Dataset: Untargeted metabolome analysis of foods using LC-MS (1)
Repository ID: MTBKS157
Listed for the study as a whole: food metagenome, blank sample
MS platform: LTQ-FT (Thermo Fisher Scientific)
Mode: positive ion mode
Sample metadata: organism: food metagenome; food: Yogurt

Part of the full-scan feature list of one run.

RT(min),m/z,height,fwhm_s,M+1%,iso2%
43.35,927.666,2.6e5,13,98,-
43.35,1112.798,2.0e5,9,46,-
43.35,855.913,2.0e5,13,100,-
43.35,913.203,2.0e5,15,-,-
43.35,1113.601,1.9e5,13,-,-
43.35,1076.723,1.8e5,13,-,-
43.35,1064.566,1.8e5,13,63,-
43.35,838.009,1.6e5,18,-,-
43.35,942.257,1.1e5,11,-,-
43.35,913.490,9.5e4,13,-,-
43.35,837.786,7.8e4,18,159,-
43.35,1064.401,7.3e4,11,-,-
43.35,786.854,7.0e4,13,-,-
43.38,878.902,2.1e5,15,-,-
43.38,878.044,1.9e5,16,58,-
43.38,837.897,1.5e5,19,82,-
43.38,1075.385,8.7e4,12,-,-
43.38,1056.565,8.6e4,11,31,-
43.38,896.321,7.6e4,18,-,-
43.38,768.662,6.8e4,15,-,-
43.38,754.408,6.3e4,11,-,-
43.38,768.537,6.0e4,11,70,-
43.41,1122.150,2.0e5,11,31,-
43.41,1122.864,1.9e5,15,-,-
43.41,1123.009,1.3e5,15,-,-
43.41,1230.060,1.0e5,15,-,-
43.41,1120.607,7.6e4,96,-,-
43.41,1080.074,6.7e4,10,-,-
43.44,1262.930,3.2e5,12,-,-
43.44,1262.178,2.7e5,12,176,-
43.44,1079.950,1.0e5,17,-,-
43.44,1233.943,9.2e4,13,-,-
43.44,943.260,7.7e4,19,-,-
43.44,1309.011,7.5e4,10,118,-
43.44,896.488,7.4e4,17,-,-
43.44,1122.007,7.2e4,13,-,-
43.44,838.343,7.0e4,23,-,-
43.47,1010.287,1.9e5,10,-,-
43.47,1002.540,1.8e5,17,66,-
43.47,842.120,1.2e5,12,-,-
43.47,1261.929,9.6e4,13,-,-
43.47,1203.449,9.3e4,12,-,-
43.47,842.453,8.8e4,10,-,-
43.47,1069.133,8.7e4,12,-,-
43.47,1079.825,7.8e4,25,-,-
43.47,1233.800,7.7e4,23,-,-
43.47,1002.371,6.5e4,14,-,-
43.47,1071.999,6.4e4,26,-,-
43.47,1309.843,6.1e4,13,-,-
43.49,859.892,1.3e5,12,-,-
43.49,1079.699,8.4e4,21,-,-
43.49,899.217,6.2e4,13,-,-
43.49,959.957,6.0e4,17,-,-
43.52,1054.976,2.2e5,13,33,-
43.52,1055.375,1.8e5,18,-,-
43.52,753.983,1.6e5,10,-,-
43.52,754.127,1.4e5,10,-,-
43.52,1054.774,1.3e5,18,48,-
43.52,936.124,1.3e5,12,-,-
43.52,1031.397,1.2e5,8,-,-
43.52,854.729,1.1e5,12,-,-
43.52,1309.347,1.1e5,15,-,-
43.52,859.607,1.1e5,16,-,-
43.52,988.534,9.7e4,19,141,-
43.52,875.765,9.5e4,18,-,-
43.52,989.036,9.5e4,13,-,-
43.52,1021.387,9.3e4,18,136,-
43.52,1309.176,9.3e4,15,91,-
43.52,753.697,8.8e4,12,-,-
43.52,854.478,8.6e4,14,117,-
43.52,1203.048,8.4e4,12,-,-
43.52,1031.234,8.3e4,6,101,-
43.52,988.368,7.6e4,14,181,-
43.52,1054.575,7.4e4,12,-,-
43.52,516.971,7.4e4,64,-,-
43.52,832.111,7.1e4,32,-,-
43.52,1031.733,6.9e4,6,-,-
43.52,797.449,6.0e4,17,-,-
43.52,664.709,6.0e4,17,-,-
43.54,1069.998,2.6e5,32,-,-
43.54,1069.284,2.5e5,32,27,-
43.54,758.121,2.3e5,8,155,-
43.54,1055.176,2.0e5,18,-,-
43.54,665.379,1.7e5,12,72,-
43.54,1137.180,1.6e5,8,39,-
43.54,1247.999,1.4e5,29,-,-
43.54,859.749,1.2e5,16,-,-
43.54,569.356,1.0e5,12,-,-
43.54,1203.646,1.0e5,13,-,-
43.54,690.495,9.8e4,38,-,-
43.54,613.776,9.7e4,22,-,-
43.54,1203.250,9.6e4,17,-,-
43.54,519.210,8.9e4,89,-,-
43.54,1021.723,8.5e4,18,-,-
43.54,859.463,8.4e4,17,-,-
43.54,876.051,8.0e4,10,-,-
43.54,860.035,7.8e4,21,-,-
43.54,860.180,7.4e4,14,-,-
43.54,789.127,7.1e4,13,-,-
43.54,936.503,7.1e4,12,-,-
43.54,797.651,6.2e4,12,-,-
43.57,753.840,1.7e5,14,-,-
43.57,1070.141,1.5e5,33,-,-
43.57,1055.576,1.5e5,14,-,-
43.57,569.092,1.2e5,10,-,-
43.57,878.979,1.1e5,14,-,-
43.57,852.101,1.1e5,27,164,-
43.57,754.270,9.2e4,18,-,-
43.57,847.601,6.2e4,12,-,-
43.57,967.196,6.1e4,11,100,-
43.60,787.439,1.6e5,38,39,-
43.60,935.875,1.5e5,14,64,-
43.60,988.702,1.0e5,16,-,-
43.60,908.859,9.2e4,22,64,-
43.63,935.999,1.5e5,16,-,-
43.63,1247.666,1.3e5,30,-,-
43.63,909.110,1.3e5,12,-,-
43.63,1039.127,1.2e5,20,-,-
43.63,908.987,1.1e5,11,-,-
43.63,935.750,7.1e4,34,123,-
43.63,836.471,6.1e4,11,144,-
43.67,1069.142,1.3e5,27,-,-
43.67,1038.268,7.0e4,18,-,-
43.67,941.354,6.8e4,14,-,-
43.67,1039.411,6.6e4,15,-,-
43.67,808.098,6.6e4,19,-,-
43.70,1038.840,2.7e5,17,-,-
43.70,1038.554,2.4e5,15,23,-
43.70,978.568,1.6e5,22,55,19
43.70,908.735,9.1e4,17,111,-
43.70,791.391,8.4e4,12,124,-
43.70,834.107,7.0e4,12,123,-
43.70,1006.737,6.8e4,15,-,-
43.70,941.207,6.3e4,20,-,-
43.74,1038.983,2.9e5,14,-,-
43.74,1039.269,1.5e5,17,-,-
43.74,721.413,1.4e5,14,-,-
43.74,721.212,1.3e5,14,-,-
43.74,878.328,1.2e5,12,-,-
43.74,635.379,8.7e4,14,29,-
43.74,721.614,8.6e4,12,-,-
43.74,1161.033,7.3e4,12,-,-
43.77,1038.411,1.9e5,19,-,-
43.77,1024.045,1.9e5,15,263,-
43.77,814.730,1.6e5,13,-,-
43.77,1140.222,1.6e5,13,-,-
43.77,878.184,1.4e5,14,-,-
43.77,814.873,1.0e5,19,-,-
43.77,1161.318,6.9e4,15,-,-
43.77,1140.626,6.9e4,17,-,-
43.77,1211.984,6.2e4,24,-,-
43.77,877.898,6.2e4,13,-,-
43.80,950.185,3.2e5,15,111,-
43.80,950.018,2.0e5,13,211,-
43.80,814.587,1.3e5,15,-,-
43.80,1140.421,1.0e5,17,-,-
43.80,815.017,9.8e4,15,-,-
43.80,557.297,8.5e4,13,85,-
43.80,1140.020,8.5e4,15,-,-
43.80,1139.822,8.1e4,15,75,-
43.80,831.888,6.3e4,25,-,-
43.83,1128.315,1.3e5,16,-,-
43.83,646.607,1.0e5,18,-,-
43.83,1161.176,7.6e4,15,-,-
43.83,987.777,6.5e4,14,-,-
43.83,860.806,6.3e4,22,138,-
43.86,645.855,2.1e5,16,104,-
43.86,1128.601,1.6e5,13,-,-
43.86,1128.743,1.6e5,13,-,-
43.86,1128.457,1.5e5,18,-,-
43.86,1113.732,1.4e5,18,-,-
43.86,517.776,1.3e5,24,-,-
43.86,1247.333,7.8e4,34,-,-
43.86,987.527,7.3e4,14,-,-
43.89,932.483,2.9e5,18,172,-
43.89,619.000,2.4e5,11,118,-
43.89,1113.585,1.5e5,20,-,-
43.89,1113.871,1.1e5,20,-,-
43.89,1128.169,9.9e4,14,-,-
43.89,1128.887,9.1e4,20,-,-
43.89,974.513,8.0e4,14,-,-
43.89,1129.032,7.2e4,11,-,-
43.89,987.651,7.2e4,21,-,-
43.89,1005.973,6.6e4,30,-,-
43.92,1113.443,1.5e5,14,-,-
43.92,1114.160,9.7e4,9,-,-
43.92,1001.516,9.0e4,18,45,-
43.92,1113.301,8.9e4,14,47,-
43.95,1114.018,1.2e5,14,-,-
43.95,674.593,1.1e5,14,-,-
43.95,674.844,9.5e4,16,-,-
43.95,501.260,8.1e4,13,-,-
43.98,898.822,3.1e5,14,178,-
43.98,882.459,1.0e5,14,-,-
43.98,1006.259,6.9e4,35,-,-
44.01,1047.167,1.3e5,11,-,-
44.01,1046.966,9.1e4,9,-,-
44.01,1047.369,9.0e4,7,-,-
44.01,882.602,8.2e4,18,-,-
44.04,934.502,3.1e5,15,-,-
44.04,747.401,8.1e4,19,-,-
44.04,975.243,7.3e4,14,-,-
44.07,1244.501,3.1e5,14,-,-
44.07,830.557,2.5e5,15,-,-
44.07,1067.511,1.7e5,14,-,-
44.07,1493.602,1.1e5,9,-,-
44.07,1067.655,1.0e5,14,-,-
44.07,690.509,8.4e4,20,-,-
44.07,1075.129,7.8e4,12,-,-
44.07,1074.845,7.6e4,17,-,-
44.07,1006.404,6.9e4,13,-,-
44.07,1494.005,6.9e4,17,-,-
44.07,1230.662,6.8e4,23,-,-
44.07,1067.469,6.5e4,12,-,-
44.10,1066.714,2.0e5,21,114,-
44.10,770.152,1.3e5,17,51,-
44.10,933.953,8.8e4,21,-,-
44.10,861.451,8.3e4,21,-,-
44.10,1232.242,8.2e4,17,-,-
44.10,934.079,7.7e4,17,-,-
44.10,1038.707,7.5e4,19,-,-
44.10,861.167,7.2e4,21,-,-
44.10,890.609,7.0e4,21,-,-
44.10,747.300,6.9e4,21,-,-
44.10,1231.642,6.7e4,23,-,-
44.10,789.151,6.6e4,26,-,-
44.10,890.467,6.2e4,23,-,-
44.13,880.604,2.5e5,17,-,-
44.13,830.112,2.5e5,21,148,-
44.13,1026.369,2.0e5,14,256,-
44.13,1033.545,1.9e5,65,57,-
44.13,517.776,1.8e5,57,-,-
44.13,861.310,1.6e5,17,-,-
44.13,829.999,1.3e5,21,41,-
44.13,613.797,1.1e5,13,-,-
44.13,1066.937,1.0e5,17,43,-
44.13,1094.718,9.7e4,26,-,-
44.13,1231.844,9.4e4,21,-,-
44.13,1232.043,8.8e4,23,-,-
44.13,975.523,8.7e4,7,-,-
44.13,770.402,8.6e4,23,-,-
44.13,1493.806,8.1e4,14,-,-
44.13,964.514,8.1e4,10,144,-
44.13,552.417,6.5e4,17,-,-
44.16,933.627,2.1e5,14,65,-
44.16,830.668,1.9e5,16,-,-
44.16,1004.695,1.3e5,12,93,-
44.16,1027.368,1.1e5,19,-,-
44.16,957.996,1.1e5,15,-,-
44.16,861.740,1.0e5,12,-,-
44.16,959.751,7.0e4,10,-,-
44.16,988.768,6.9e4,19,-,-
44.16,1026.201,6.8e4,23,-,-
44.16,1005.363,6.8e4,17,-,-
44.16,890.179,6.2e4,17,-,-
44.18,888.509,2.4e5,10,62,-
44.18,879.888,2.2e5,19,53,-
44.18,974.859,1.1e5,14,116,-
44.18,861.596,1.1e5,15,-,-
44.18,957.756,9.2e4,28,-,-
44.18,1004.523,8.4e4,39,210,-
44.18,959.498,7.9e4,13,69,-
44.18,957.878,7.4e4,35,-,-
44.18,879.746,7.0e4,17,-,-
44.18,1005.833,6.4e4,31,-,-
44.18,830.891,6.1e4,15,-,-
44.21,888.760,2.6e5,10,-,-
44.21,465.793,2.4e5,14,45,-
44.21,880.745,1.7e5,15,-,-
44.21,986.516,1.3e5,6,-,-
44.21,1209.318,1.2e5,17,-,-
44.21,770.277,1.1e5,14,-,-
44.21,876.792,1.1e5,21,-,-
44.21,907.364,1.1e5,16,-,-
44.21,888.259,1.0e5,10,-,-
44.21,690.529,9.8e4,21,-,-
44.21,613.804,9.3e4,30,-,-
44.21,851.339,8.2e4,15,-,-
44.21,545.761,7.9e4,10,-,-
44.21,1129.306,6.2e4,26,-,-
44.21,770.026,6.1e4,15,125,-
44.21,1381.002,6.0e4,36,-,-
44.23,1036.558,2.5e5,19,-,-
44.23,934.377,2.0e5,11,-,-
44.23,1208.986,1.5e5,15,-,-
44.23,907.113,1.3e5,17,-,-
44.23,770.273,1.1e5,19,-,-
44.23,1209.485,1.0e5,19,-,-
44.23,889.261,9.8e4,10,-,-
44.23,930.584,9.0e4,14,47,-
44.23,789.169,7.9e4,28,-,-
44.23,958.158,7.1e4,19,-,-
44.23,1065.000,6.4e4,15,-,-
44.23,890.858,6.1e4,21,-,-
44.26,1036.843,1.5e5,25,-,-
44.26,1036.271,1.5e5,17,-,-
44.26,1094.433,1.4e5,23,-,-
44.26,1018.271,1.2e5,16,-,-
44.26,1036.117,1.1e5,11,69,-
44.26,1005.029,1.1e5,24,-,-
44.26,908.757,1.0e5,13,-,-
44.26,957.379,1.0e5,23,-,-
44.26,1094.147,9.9e4,32,-,-
44.26,1127.877,6.6e4,30,-,-
44.26,920.673,6.5e4,17,-,-
44.26,1049.846,6.3e4,19,-,-
44.26,1059.881,6.3e4,12,107,-
44.26,552.424,6.2e4,43,-,-
44.29,1036.699,2.3e5,17,-,-
44.29,1036.413,2.1e5,21,-,-
44.29,1127.593,1.3e5,21,-,-
44.29,957.630,1.2e5,16,-,-
44.29,1036.988,1.2e5,14,-,-
44.29,1018.123,1.1e5,20,-,-
44.29,908.900,1.1e5,14,-,-
44.29,957.501,1.0e5,22,-,-
44.29,613.814,1.0e5,12,-,-
44.29,789.214,1.0e5,20,-,-
44.29,906.990,9.2e4,21,-,-
44.29,1127.736,8.8e4,18,-,-
44.29,946.026,8.0e4,11,89,-
44.29,732.647,8.0e4,15,-,-
44.29,988.515,8.0e4,33,-,-
44.29,1060.048,7.6e4,14,82,-
44.29,1036.130,7.5e4,17,-,-
44.29,878.796,7.0e4,35,-,-
44.29,1064.714,6.3e4,14,-,-
44.29,891.108,6.2e4,16,-,-
44.32,1127.306,2.3e5,17,-,-
44.32,1094.579,1.4e5,20,-,-
44.32,789.416,1.2e5,22,-,-
44.32,907.239,1.1e5,21,-,-
44.32,877.238,1.1e5,27,-,-
44.32,986.143,1.0e5,32,173,-
44.32,1209.651,1.0e5,16,-,-
44.32,986.893,9.2e4,27,-,-
44.32,890.984,9.1e4,14,-,-
44.32,1018.264,9.0e4,20,-,-
44.32,1129.448,8.2e4,23,-,-
44.32,807.105,8.0e4,9,-,-
44.32,1104.201,6.1e4,16,91,-
44.32,945.775,6.0e4,11,178,-
44.36,1017.981,1.3e5,18,-,-
44.36,789.315,9.6e4,23,-,-
44.36,1018.411,9.2e4,16,-,-
44.36,1094.003,7.9e4,30,-,-
44.36,1018.556,6.7e4,14,-,-
44.39,876.905,1.8e5,25,-,-
44.39,1094.290,1.5e5,21,-,-
44.39,1104.585,1.4e5,37,-,-
44.39,1104.995,8.9e4,11,-,-
44.39,876.682,7.7e4,29,221,-
44.39,906.863,7.5e4,23,-,-
44.39,1017.835,7.5e4,23,-,-
44.39,957.506,6.8e4,11,-,-
44.39,1208.816,6.2e4,23,175,-
44.39,890.733,6.0e4,15,94,-
44.42,986.518,2.1e5,22,-,-
44.42,986.269,1.8e5,20,72,-
44.42,1127.163,1.8e5,24,-,-
44.42,1127.449,1.7e5,25,-,-
44.42,1052.632,1.6e5,11,49,-
44.42,1003.260,1.4e5,18,98,-
44.42,1104.794,9.8e4,13,-,-
44.42,690.549,8.5e4,15,-,-
44.42,613.824,8.2e4,15,-,-
44.42,986.017,7.0e4,15,90,-
44.42,1068.145,6.6e4,15,-,-
44.45,878.477,2.4e5,18,-,-
44.45,986.393,2.2e5,28,-,-
44.45,1127.018,1.9e5,25,27,-
44.45,1126.876,1.2e5,22,-,-
44.45,789.515,1.0e5,27,-,-
44.45,876.795,9.7e4,20,157,-
44.45,878.728,8.9e4,18,-,-
44.48,878.352,2.4e5,18,-,-
44.48,878.226,2.1e5,18,-,-
44.48,878.102,1.6e5,16,82,-
44.48,780.757,8.3e4,13,79,-
44.48,877.976,7.6e4,13,67,-
44.48,892.503,7.1e4,15,-,-
44.48,403.708,7.1e4,11,52,-
44.51,1004.115,2.3e5,20,-,-
44.51,1170.467,1.6e5,16,173,-
44.51,1170.300,1.0e5,15,272,-
44.51,780.869,6.5e4,24,95,-
44.54,1074.949,1.1e5,20,-,-
44.54,1228.513,1.1e5,9,-,-
44.54,976.855,7.8e4,14,-,-
44.54,955.511,6.1e4,16,-,-
44.57,1074.822,1.3e5,18,-,-
44.57,1228.084,1.3e5,14,-,-
44.57,860.159,1.2e5,13,-,-
44.57,780.980,1.0e5,16,-,-
44.57,1227.939,1.0e5,20,38,-
44.57,1074.698,9.6e4,20,65,-
44.57,955.400,8.4e4,11,-,-
44.57,781.963,7.1e4,14,-,-
44.57,781.872,6.6e4,16,-,-
44.60,1228.226,1.3e5,18,-,-
